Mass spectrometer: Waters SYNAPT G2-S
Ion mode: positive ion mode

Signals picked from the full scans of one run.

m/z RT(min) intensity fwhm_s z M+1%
489.723 6.88 4.5e3 4 - -
392.182 6.88 4.0e3 15 - -
675.320 6.88 3.6e3 15 - -
608.295 6.88 3.4e3 16 - -
445.704 6.88 3.0e3 4 - -
401.142 6.88 2.7e3 5 - -
595.273 6.88 2.6e3 5 - -
718.348 6.88 2.4e3 8 - -
324.188 6.90 7.3e3 4 - -
964.897 6.90 7.2e3 4 - -
760.370 6.90 6.8e3 6 - -
756.401 6.90 6.3e3 4 - -
479.240 6.90 6.2e3 8 - -
565.271 6.90 6.0e3 12 - -
288.193 6.90 5.4e3 4 - -
157.097 6.90 5.2e3 4 - -
397.208 6.90 5.0e3 15 - -
435.736 6.90 5.0e3 4 - -
571.306 6.90 4.8e3 20 - -
129.102 6.90 4.7e3 5 - -
459.242 6.90 4.6e3 7 - -
526.257 6.90 4.6e3 8 - -
759.351 6.90 4.0e3 7 - -
517.267 6.90 4.0e3 10 - -
663.315 6.90 3.9e3 15 - -
792.359 6.90 3.6e3 8 - -
592.278 6.90 3.4e3 16 - -
367.712 6.90 3.3e3 4 - -
404.222 6.90 3.1e3 7 - -
632.311 6.90 3.0e3 14 - -
548.785 6.90 2.8e3 7 2 104
473.263 6.90 2.6e3 8 - -
604.278 6.92 7.2e3 4 - -
609.288 6.92 5.9e3 17 - -
202.084 6.92 5.7e3 4 - -
451.216 6.92 5.0e3 4 - -
539.242 6.92 3.8e3 15 - -
594.294 6.92 3.5e3 6 - -
620.788 6.92 3.3e3 4 - -
720.337 6.92 3.3e3 9 - -
